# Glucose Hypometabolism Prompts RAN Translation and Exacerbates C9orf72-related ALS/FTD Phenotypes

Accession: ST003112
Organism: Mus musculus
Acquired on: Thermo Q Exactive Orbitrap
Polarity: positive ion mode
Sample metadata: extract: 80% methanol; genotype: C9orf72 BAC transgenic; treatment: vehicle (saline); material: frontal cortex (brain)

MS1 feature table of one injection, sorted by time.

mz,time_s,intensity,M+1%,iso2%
86.023,384,2.2e4,-,-
163.139,384,2.1e4,-,-
83.058,384,1.8e4,-,-
200.034,386,2.6e5,6,-
241.060,386,2.0e5,8,-
203.062,386,9.4e4,-,-
219.039,386,7.3e4,-,-
260.066,386,4.7e4,-,-
228.097,386,4.6e4,-,-
185.107,386,3.0e4,-,-
159.099,386,1.9e4,-,-
74.096,387,3.2e5,-,-
112.050,387,1.0e5,-,-
225.033,387,3.3e4,-,-
163.127,387,2.0e4,-,-
280.128,387,1.9e4,-,-
100.039,388,3.0e4,-,-
163.140,388,2.1e4,-,-
202.154,390,1.7e5,10,-
247.003,390,1.9e4,-,-
234.169,390,1.8e4,-,-
139.097,391,1.9e5,-,-
149.107,391,5.8e4,-,-
156.101,391,3.1e4,-,-
230.093,391,2.7e4,-,-
127.061,391,2.2e4,-,-
120.101,393,1.0e5,-,-
166.078,393,8.2e4,-,-
174.112,393,4.4e4,-,-
163.125,393,2.1e4,-,-
75.100,393,2.0e4,-,-
316.079,393,2.0e4,-,-
886.048,393,1.9e4,-,-
244.111,394,6.4e4,-,-
162.076,394,2.4e4,-,-
166.073,394,2.1e4,-,-
173.078,394,2.1e4,-,-
373.320,394,2.0e4,-,-
189.123,395,7.7e4,-,-
401.249,395,6.5e4,-,-
256.096,395,3.7e4,-,-
131.117,395,3.0e4,-,-
187.180,395,2.8e4,-,-
841.520,395,2.2e4,-,-
240.158,395,2.2e4,-,-
210.049,396,3.5e5,10,11
243.169,396,2.4e5,14,-
302.123,396,1.0e5,-,-
270.147,396,7.8e4,-,-
167.083,396,6.4e4,-,-
226.023,396,4.1e4,-,-
215.138,396,3.6e4,-,-
140.070,396,3.0e4,-,-
391.092,396,2.6e4,-,-
190.107,396,2.3e4,-,-
305.079,396,2.2e4,-,-
222.129,396,2.2e4,-,-
192.101,396,2.1e4,-,-
310.174,396,2.0e4,-,-
172.075,396,1.9e4,-,-
118.065,398,1.6e5,-,-
144.080,398,1.5e5,14,-
190.086,398,9.5e4,-,-
174.098,398,7.1e4,-,-
149.059,398,6.7e4,-,-
103.054,398,6.6e4,-,-
292.052,398,5.6e4,-,-
131.049,398,5.4e4,-,-
164.091,398,4.5e4,-,-
286.035,398,4.0e4,-,-
169.060,398,3.7e4,-,-
264.053,398,3.6e4,-,-
397.109,398,3.3e4,-,-
134.081,398,2.3e4,-,-
393.295,398,2.2e4,-,-
224.087,398,2.2e4,-,-
233.914,398,2.1e4,-,-
115.050,398,2.0e4,-,-
146.980,399,2.3e5,-,-
251.076,399,5.0e4,-,-
262.980,399,4.4e4,-,-
141.102,399,4.1e4,-,-
185.021,399,3.5e4,-,-
368.037,399,3.4e4,-,-
138.066,399,3.2e4,-,-
289.102,399,3.1e4,-,-
245.149,399,2.7e4,-,-
581.700,399,2.7e4,-,-
316.013,399,2.5e4,-,-
537.164,399,2.5e4,-,-
226.047,399,2.4e4,-,-
311.084,399,2.1e4,-,-
758.218,399,2.1e4,-,-
132.076,399,2.1e4,-,-
186.995,399,1.8e4,-,-
151.144,400,3.0e5,-,-
176.106,400,1.1e5,-,-
117.102,400,7.4e4,-,-
161.107,400,5.3e4,-,-
327.061,400,4.2e4,-,-
167.117,400,2.7e4,-,-
124.024,400,2.7e4,-,-
107.049,400,2.7e4,-,-
134.128,400,2.0e4,-,-
205.119,402,3.7e5,-,-
216.160,402,3.3e4,-,-
164.070,402,2.8e4,-,-
204.104,403,1.7e5,-,-
204.146,403,1.1e5,-,-
85.028,404,2.5e5,-,-
128.953,404,1.5e5,-,-
204.101,404,1.1e5,-,-
204.200,404,9.1e4,-,-
79.989,404,5.0e4,-,-
100.087,404,2.1e4,-,-
226.104,405,3.2e5,-,-
132.106,405,1.3e5,-,-
407.237,405,6.1e4,-,-
144.927,405,5.9e4,-,-
132.095,405,5.8e4,-,-
242.052,405,2.7e4,-,-
106.971,405,1.8e4,-,-
145.049,407,2.9e5,-,-
162.008,407,4.9e4,-,-
115.123,407,4.8e4,-,-
329.004,407,4.7e4,-,-
191.164,407,2.2e4,-,-
176.065,408,1.6e5,-,-
222.004,408,1.2e5,-,-
227.085,408,1.2e5,-,-
106.086,408,9.7e4,-,-
100.111,408,8.9e4,-,-
169.079,408,7.2e4,-,-
126.091,408,5.7e4,-,-
322.909,408,5.5e4,-,-
114.068,408,2.6e4,-,-
277.100,408,2.6e4,-,-
208.990,409,5.5e4,-,-
122.060,409,4.7e4,-,-
255.118,409,4.6e4,-,-
258.067,409,4.1e4,-,-
133.099,410,8.9e4,-,-
145.097,410,2.1e4,-,-
354.283,410,2.0e4,-,-
127.072,412,8.6e4,-,-
112.075,412,7.6e4,-,-
88.112,412,6.7e4,-,-
206.991,412,6.1e4,-,-
154.086,412,5.9e4,-,-
104.107,412,5.1e4,-,-
228.232,412,4.6e4,-,-
179.994,412,3.7e4,-,-
160.096,413,1.3e5,-,-
155.117,413,8.6e4,-,-
115.086,413,7.8e4,-,-
354.077,413,6.6e4,-,-
186.185,413,5.7e4,-,-
191.048,413,5.1e4,-,-
300.119,413,5.0e4,-,-
207.077,413,4.7e4,-,-
204.089,413,4.6e4,-,-
239.138,413,3.3e4,-,-
140.070,413,3.1e4,-,-
313.051,414,2.8e5,-,-
179.137,414,8.0e4,-,-
186.112,414,7.3e4,-,-
329.024,414,5.2e4,-,-
137.070,414,4.7e4,-,-
138.042,415,3.0e5,-,-
119.083,415,2.7e5,-,-
102.091,415,2.1e5,-,-
79.029,415,1.6e5,-,-
321.201,415,1.3e5,-,-
102.055,415,7.8e4,-,-
174.148,415,7.2e4,-,-
193.154,415,6.6e4,-,-
124.112,415,5.4e4,-,-
157.133,415,4.1e4,-,-
265.176,415,4.0e4,-,-
427.107,415,3.6e4,-,-
327.006,415,3.4e4,-,-
386.165,417,6.0e4,-,-
114.055,417,5.2e4,-,-
156.041,417,5.1e4,-,-
208.153,417,4.7e4,-,-
224.127,417,4.5e4,-,-
152.056,417,3.9e4,-,-
134.026,417,3.5e4,-,-
797.493,417,3.4e4,-,-
137.040,418,2.8e5,-,-
641.139,418,4.5e4,-,-
392.103,418,4.2e4,-,-
175.107,418,3.5e4,-,-
177.146,418,1.9e4,-,-
119.083,419,3.3e5,-,-
140.068,419,2.5e5,-,-
581.130,419,1.4e5,-,-
137.038,419,1.4e5,-,-
288.190,419,1.1e5,-,-
177.136,419,1.0e5,-,-
137.054,419,7.6e4,-,-
307.121,419,5.9e4,-,-
139.122,419,4.1e4,-,-
184.045,419,3.5e4,-,-
408.081,420,1.3e5,-,-
218.138,420,1.3e5,-,-
217.117,420,7.1e4,-,-
119.035,420,5.7e4,-,-
849.208,420,5.4e4,-,-
133.133,420,5.2e4,-,-
110.034,420,4.6e4,-,-
201.159,420,4.2e4,-,-
258.073,422,8.6e4,-,-
154.072,422,7.9e4,-,-
160.061,422,7.2e4,-,-
439.192,422,6.5e4,-,-
480.174,422,6.4e4,-,-
250.050,422,6.0e4,-,-
663.122,422,5.4e4,-,-
153.102,422,4.6e4,-,-
247.095,422,4.4e4,-,-
145.096,422,4.3e4,-,-
72.766,422,2.1e4,-,-
270.084,423,3.9e5,-,-
510.179,423,2.7e5,24,-
372.150,423,2.3e5,-,-
373.060,423,1.3e5,-,-
502.156,423,1.3e5,-,-
292.065,423,1.1e5,-,-
255.144,423,9.7e4,-,-
342.176,423,7.2e4,-,-
184.096,423,5.8e4,-,-
395.042,423,5.1e4,-,-
125.107,423,5.1e4,-,-
313.094,423,4.7e4,-,-
461.208,423,4.5e4,-,-
196.096,423,3.7e4,-,-
759.108,423,2.2e4,-,-
398.165,423,1.8e4,-,-
175.071,424,2.9e5,-,-
202.107,424,1.3e5,-,-
108.080,424,1.2e5,-,-
190.107,424,8.8e4,-,-
635.134,424,5.7e4,-,-
311.126,424,5.5e4,-,-
324.090,424,5.1e4,-,-
372.064,424,4.2e4,-,-
224.185,424,3.4e4,-,-
245.149,425,3.7e5,16,-
400.181,425,3.0e5,19,-
137.040,425,2.7e5,-,-
443.150,425,9.3e4,-,-
382.145,425,8.1e4,-,-
265.154,425,3.8e4,-,-
405.198,425,3.1e4,-,-
173.164,425,3.0e4,-,-
212.127,427,3.6e5,15,-
278.170,427,9.8e4,-,-
610.182,427,4.9e4,-,-
162.148,427,3.8e4,-,-
134.117,427,3.7e4,-,-
536.183,427,3.6e4,-,-
422.100,427,3.4e4,-,-
174.123,427,3.3e4,-,-
127.060,427,2.3e4,-,-
74.096,428,3.4e5,-,-
132.106,428,9.4e4,-,-
87.100,428,4.7e4,-,-
449.057,428,3.8e4,-,-
603.112,428,3.7e4,-,-
274.142,428,2.8e4,-,-
433.080,428,2.3e4,-,-
479.190,428,2.3e4,-,-
209.128,428,2.0e4,-,-
423.133,429,3.7e5,12,-
268.112,429,2.7e5,-,-
132.107,429,1.0e5,-,-
114.127,429,8.7e4,-,-
166.107,429,7.7e4,-,-
120.065,429,5.9e4,-,-
196.080,429,4.7e4,-,-
401.151,429,4.5e4,-,-
288.227,429,4.4e4,-,-
132.095,429,4.0e4,-,-
127.050,429,3.6e4,-,-
252.108,429,2.8e4,-,-
314.054,429,2.6e4,-,-
176.074,429,2.4e4,-,-
401.112,429,2.1e4,-,-
430.155,430,1.2e5,17,-
246.130,430,7.2e4,-,-
225.084,430,4.3e4,-,-
132.109,430,3.9e4,-,-
185.091,430,3.7e4,-,-
172.096,430,2.6e4,-,-
207.080,430,2.3e4,-,-
159.099,430,2.3e4,-,-
284.098,430,1.9e4,-,-
90.066,432,3.7e4,-,-
162.067,432,2.2e4,-,-
198.127,432,2.2e4,-,-
171.027,433,1.2e5,-,-
176.128,433,1.2e5,-,-
203.102,433,8.0e4,-,-
164.091,433,7.2e4,-,-
227.138,433,6.3e4,-,-
134.108,433,3.2e4,-,-
176.065,433,3.1e4,-,-
213.159,433,2.4e4,-,-
730.164,434,1.0e5,28,-
196.003,434,2.7e4,-,-
147.055,434,2.2e4,-,-
117.074,434,2.0e4,-,-
232.169,434,1.8e4,-,-
130.049,435,3.2e5,5,-
145.049,435,7.0e4,-,-
108.068,435,6.6e4,-,-
84.044,435,5.5e4,-,-
83.063,435,2.7e4,-,-
348.168,435,2.5e4,-,-
684.200,435,2.0e4,-,-
123.099,435,1.9e4,-,-
196.107,437,1.8e5,13,-
127.086,437,1.4e5,-,-
206.039,437,6.2e4,-,-
187.057,437,4.3e4,-,-
226.143,437,2.8e4,-,-
178.086,438,5.6e4,-,-
100.050,438,2.2e4,-,-
85.039,438,2.1e4,-,-
135.091,439,6.9e4,-,-
191.138,439,6.5e4,-,-
199.000,439,2.1e4,-,-
130.122,441,5.1e4,-,-
185.064,441,4.7e4,-,-
230.139,441,4.3e4,-,-
275.159,441,2.7e4,-,-
321.912,441,2.1e4,-,-
220.970,441,2.1e4,-,-
164.006,442,2.3e4,-,-
170.081,443,3.8e4,-,-
302.973,443,1.8e4,-,-
165.065,443,1.8e4,-,-
164.106,445,1.1e5,-,-
162.008,445,5.7e4,-,-
179.035,445,2.3e4,-,-
259.111,445,2.0e4,-,-
246.157,445,1.9e4,-,-
316.222,446,3.9e4,-,-
191.163,446,2.4e4,-,-
90.091,447,2.3e5,-,-
365.126,447,9.2e4,19,-
141.071,447,3.5e4,-,-
141.059,447,2.9e4,-,-
83.062,447,2.3e4,-,-
299.117,447,2.1e4,-,-
130.061,447,2.0e4,-,-
199.118,449,2.5e4,-,-
258.107,450,1.9e5,-,-
126.066,450,1.0e5,-,-
194.102,450,8.2e4,-,-
159.091,450,5.2e4,-,-
222.096,450,4.8e4,-,-
164.081,450,2.6e4,-,-
189.019,450,1.9e4,-,-
138.091,451,3.8e5,-,-
249.060,451,8.6e4,-,-
204.086,451,6.9e4,-,-
136.086,451,5.8e4,-,-
245.089,451,4.9e4,-,-
144.080,451,4.0e4,-,-
142.063,451,3.8e4,-,-
348.076,451,2.9e4,-,-
132.080,451,2.8e4,-,-
176.091,451,2.8e4,-,-
348.065,451,2.6e4,-,-
206.094,451,1.8e4,-,-
367.142,453,2.8e5,16,-
146.060,453,7.5e4,-,-
118.065,453,3.4e4,-,-
187.180,453,2.4e4,-,-
113.047,453,2.2e4,-,-
168.113,453,2.1e4,-,-
282.047,454,8.6e4,-,-
150.064,454,7.7e4,-,-
385.254,454,5.0e4,-,-
208.063,454,4.3e4,-,-
151.055,454,3.8e4,-,-
246.078,454,3.3e4,-,-
153.077,454,2.5e4,-,-
217.118,454,2.4e4,-,-
208.127,454,2.3e4,-,-
115.050,454,1.9e4,-,-
158.081,455,1.3e5,-,-
188.127,455,1.2e5,-,-
270.147,455,1.1e5,-,-
340.144,455,6.2e4,-,-
455.179,455,4.2e4,-,-
139.094,455,3.8e4,-,-
175.107,455,3.6e4,-,-
